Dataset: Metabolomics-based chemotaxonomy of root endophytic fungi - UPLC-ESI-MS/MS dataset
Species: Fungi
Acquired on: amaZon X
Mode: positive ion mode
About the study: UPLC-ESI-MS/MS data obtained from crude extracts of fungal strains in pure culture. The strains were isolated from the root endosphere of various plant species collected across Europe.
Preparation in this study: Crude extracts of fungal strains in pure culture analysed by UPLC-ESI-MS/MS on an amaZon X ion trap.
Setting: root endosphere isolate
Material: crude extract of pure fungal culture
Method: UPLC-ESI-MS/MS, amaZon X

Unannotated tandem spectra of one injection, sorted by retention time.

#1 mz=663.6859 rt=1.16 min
333.866:3 353.053:3 495.099:25 495.881:11 496.146:9 551.216:83 552.226:29 607.303:100 608.412:36 625.005:4 649.459:3

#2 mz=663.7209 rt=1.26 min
495.061:28 496.083:8 529.584:6 549.084:4 550.741:6 551.189:100 552.219:33 553.031:8 567.429:3 607.269:77 607.502:31 608.325:14

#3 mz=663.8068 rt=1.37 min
387.773:3 390.930:4 406.180:9 495.022:27 495.273:8 496.132:41 496.960:4 550.398:5 551.190:67 551.350:37 552.214:31 579.584:5 601.178:4 602.303:3 607.298:100 607.794:9 608.312:23 618.898:5 628.022:3 637.586:5 646.181:7 648.398:6

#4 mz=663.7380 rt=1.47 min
333.960:5 495.094:26 496.086:22 496.302:10 508.022:4 526.866:7 551.206:100 551.721:3 552.222:34 599.397:3 602.834:4 605.210:3 605.709:4 606.089:4 606.709:4 607.236:87 607.472:13 608.276:25 608.637:6 619.101:11

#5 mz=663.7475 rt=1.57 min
353.772:3 495.072:20 496.132:10 514.460:3 551.262:50 552.259:15 598.770:4 607.316:100 608.271:10 608.531:4 615.866:12 626.991:3 628.334:4 637.647:7 648.566:3

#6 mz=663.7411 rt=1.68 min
334.115:3 338.022:5 379.901:11 451.866:5 495.098:46 496.218:25 520.871:12 529.242:14 550.335:6 551.183:70 551.417:11 551.583:3 552.221:33 552.388:6 577.992:4 584.209:6 598.772:6 607.360:100 607.667:10 607.900:6 608.297:43 608.693:3 643.904:8

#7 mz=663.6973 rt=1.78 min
471.052:3 495.099:44 496.147:52 503.178:9 526.865:5 551.204:86 552.269:67 552.630:7 594.727:8 606.459:6 606.898:6 607.356:100 607.723:10 608.289:23 608.714:5 608.981:4 616.959:6 625.334:5

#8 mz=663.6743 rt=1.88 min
495.088:27 496.121:15 526.271:4 551.275:56 552.203:24 553.241:4 607.334:100 608.323:25 608.571:5 638.678:4 648.131:5

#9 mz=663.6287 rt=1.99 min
453.054:7 491.425:5 495.123:42 496.116:14 527.178:5 550.846:12 551.235:100 552.247:32 578.897:4 583.991:4 607.332:87 608.274:38 609.148:3 615.690:3 617.996:9 618.341:4 623.898:5 639.991:6 644.084:6

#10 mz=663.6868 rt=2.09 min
334.006:10 347.961:3 379.136:4 453.522:5 458.959:4 495.128:35 495.803:4 496.168:28 525.865:5 551.252:89 552.299:42 576.022:3 588.087:8 597.492:3 606.904:3 607.330:100 608.260:27 618.085:3 624.398:3 629.459:6 631.218:5

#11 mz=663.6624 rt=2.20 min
381.835:10 417.679:3 452.897:3 495.109:41 495.873:7 496.106:28 514.741:4 523.615:4 526.057:11 551.242:100 552.212:22 570.245:10 580.022:5 589.647:3 599.116:4 599.989:5 607.307:70 608.309:19 608.774:4 616.462:5 645.647:3 652.959:11

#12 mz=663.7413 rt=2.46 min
334.053:3 335.022:6 335.959:4 378.022:4 451.085:8 495.084:18 496.206:14 551.199:100 552.205:19 607.289:97 607.484:7 608.314:18 609.741:3 615.967:4 625.979:8 643.853:3

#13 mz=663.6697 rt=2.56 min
288.928:5 322.741:4 333.896:5 448.803:4 495.070:23 495.197:9 496.149:17 499.022:5 508.834:4 526.086:4 527.025:6 551.217:40 551.323:7 552.172:14 598.053:4 607.318:100 608.284:18 608.494:6 624.218:8 627.651:4 634.585:7 645.518:3

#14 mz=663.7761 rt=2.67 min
248.736:3 336.959:4 381.990:4 453.959:5 466.678:4 477.803:3 495.154:32 495.965:5 496.145:9 551.258:80 551.626:12 552.206:56 552.493:18 554.054:8 556.627:6 566.272:14 597.960:13 606.709:7 607.296:100 607.471:19 607.779:7 608.337:27 608.644:4 621.116:6 638.116:10 641.710:6 647.272:4

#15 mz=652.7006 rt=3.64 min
227.042:4 243.977:86 245.003:12 381.152:3 409.095:11 440.038:100 441.003:18

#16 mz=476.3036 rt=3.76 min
177.086:16 178.144:4 220.927:7 229.115:5 235.084:6 258.115:7 262.990:7 318.897:13 355.990:5 364.865:10 371.269:6 375.866:26 402.897:6 429.061:20 429.868:4 437.866:4 444.397:25 454.865:7 456.928:5 457.216:5 459.039:100 460.007:29

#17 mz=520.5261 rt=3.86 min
176.958:7 222.022:3 322.866:3 327.178:6 414.981:12 418.058:10 444.085:5 449.493:4 459.015:3 500.294:3 502.136:7 502.706:6 503.181:100 504.086:15 504.281:6

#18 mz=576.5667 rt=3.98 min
178.084:6 183.098:7 184.133:15 211.050:26 222.989:7 251.021:29 251.959:13 262.928:6 307.959:4 313.240:4 321.959:14 324.083:3 326.029:31 330.992:19 376.053:10 384.804:11 414.338:10 438.957:3 442.999:10 461.073:100 461.897:18 462.522:16 463.933:10 482.116:20 486.022:7 488.209:9 491.084:7 500.865:6 511.554:6 516.128:10 528.210:21 529.959:13 556.021:6 558.169:10

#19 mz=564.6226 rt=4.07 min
211.022:11 282.116:9 285.803:3 288.772:4 301.834:5 308.116:3 309.977:11 310.975:4 322.050:7 332.709:4 340.115:3 369.022:3 405.866:5 433.053:8 435.132:59 442.493:5 459.116:4 464.863:3 475.737:6 478.990:4 486.171:6 488.056:12 492.085:6 508.990:3 517.147:5 523.147:3 534.115:4 539.771:3 546.462:6 546.805:7 547.179:75 548.304:100 548.436:14

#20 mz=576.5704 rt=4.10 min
210.928:40 250.926:9 251.833:9 325.895:10 331.213:10 372.959:54 373.868:89 394.833:11 401.897:24 407.460:51 410.052:17 413.991:49 433.156:100 438.896:16 442.147:23 453.272:11 456.368:35 461.063:33 486.116:58 502.835:25 503.838:27 516.023:24 519.046:20 521.210:74 523.270:14 526.709:81 528.959:15 533.116:51 541.060:17 546.334:83 557.082:66 557.754:21 558.118:22 559.145:14 565.678:38 572.338:14

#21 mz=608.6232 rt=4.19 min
264.991:12 267.021:6 295.991:14 309.912:13 310.057:8 353.841:8 360.990:9 365.896:7 368.866:6 371.022:4 372.022:19 404.896:4 412.928:5 425.053:14 434.866:14 439.928:5 440.959:5 459.116:4 473.085:7 507.863:10 508.326:14 511.835:4 522.897:5 543.584:10 551.954:17 558.616:5 561.023:7 571.267:11 572.710:5 577.052:7 585.584:6 590.069:34 590.342:17 590.580:6 591.169:100 592.054:13

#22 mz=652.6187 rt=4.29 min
220.897:14 243.963:7 265.042:16 308.865:8 318.272:18 353.030:12 366.895:10 370.397:13 373.959:35 386.085:16 394.992:10 427.303:8 428.897:20 463.244:8 470.106:9 503.148:9 519.679:7 546.926:13 547.176:13 549.897:11 575.279:21 580.897:11 584.147:9 587.866:16 591.090:7 596.772:10 604.148:7 604.866:15 607.781:9 621.334:8 627.117:18 629.152:9 634.273:14 635.247:100 635.346:24 636.241:24

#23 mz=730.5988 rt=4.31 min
225.928:34 244.113:100 245.008:31 328.866:36 337.178:24 365.022:32 382.053:71 398.928:41 410.803:25 457.959:30 485.959:39 486.891:34 494.990:35 499.897:33 501.742:31 517.553:61 529.116:46 537.741:32 546.272:86 547.365:46 556.084:28 562.728:24 582.146:28 609.215:30 623.054:51 624.928:51 629.153:73 638.959:33 641.827:28 658.991:42 666.866:51 671.366:59 684.272:49 684.559:37 686.073:30 711.639:47

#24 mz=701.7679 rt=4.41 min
209.084:7 249.051:10 344.131:12 353.306:13 362.056:40 378.053:10 380.034:37 381.147:9 423.932:12 435.022:8 457.115:11 458.155:27 475.137:94 476.166:9 518.327:14 570.394:17 571.157:10 587.277:13 588.291:84 589.361:39 608.428:9 628.115:11 641.140:12 643.607:7 654.147:9 657.366:8 660.554:7 663.616:12 681.398:8 681.782:9 682.256:16 683.369:100 683.583:33 684.386:48 685.587:8 699.416:9

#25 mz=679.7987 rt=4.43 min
209.197:12 322.248:6 322.989:9 340.086:4 417.275:4 435.107:42 436.076:14 440.929:5 443.804:9 463.084:3 469.866:8 484.334:5 502.053:6 529.115:4 532.522:4 548.284:51 549.369:24 566.316:5 567.334:4 590.997:9 594.147:4 606.741:9 614.964:10 616.053:5 623.371:9 624.772:6 659.772:5 661.030:6 661.429:100 661.679:5 662.133:5 662.388:16 662.599:23 663.233:5 663.463:7 677.899:5

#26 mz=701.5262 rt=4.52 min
383.678:3 445.084:4 457.015:4 493.220:3 493.709:3 569.928:3 588.271:8 617.981:5 655.617:3 656.243:4 665.809:4 680.919:3 681.859:100 682.863:28 683.428:4 683.770:30 683.981:8 684.367:3 684.756:3

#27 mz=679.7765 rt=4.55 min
294.981:16 322.082:12 338.897:8 357.772:11 388.928:8 406.964:14 425.022:8 435.116:34 436.245:8 440.116:17 451.993:10 455.053:10 535.902:9 548.245:32 562.104:9 582.150:13 609.366:13 614.740:10 616.016:9 623.303:13 624.149:10 624.550:14 625.085:14 633.092:23 634.162:15 642.271:23 659.294:19 660.034:21 660.169:10 661.174:62 661.499:100 661.664:9 661.965:23 662.143:32 662.510:17 663.453:19

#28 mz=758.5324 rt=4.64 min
226.962:4 344.054:33 491.169:4 588.198:100 589.140:33 641.070:6 711.210:6 720.212:3 738.244:3 740.465:4

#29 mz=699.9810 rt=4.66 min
243.803:16 326.928:21 371.022:29 385.960:31 417.022:18 426.803:14 455.116:32 458.866:14 475.127:37 476.055:18 488.956:19 561.241:59 563.272:22 566.928:17 568.147:15 582.959:31 583.991:38 588.085:20 591.034:16 611.147:22 615.927:17 624.990:16 633.772:14 638.897:15 640.991:14 654.240:15 662.085:26 662.281:13 669.115:18 680.105:34 680.406:15 680.987:21 681.248:23 681.876:68 683.436:100 698.303:21

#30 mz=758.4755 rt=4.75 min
343.957:25 394.178:29 441.053:34 443.179:32 501.241:21 523.116:33 527.147:34 543.075:38 545.897:18 560.747:49 561.154:29 565.492:41 588.070:100 588.290:81 589.090:19 597.459:56 611.147:18 611.835:20 641.416:26 645.240:18 646.650:30 657.867:18 662.961:36 683.209:17 697.397:17 702.226:23 711.210:35 711.988:18 720.241:20 720.928:38 721.990:28 731.210:19 738.276:62 739.232:28 739.709:68 747.366:40
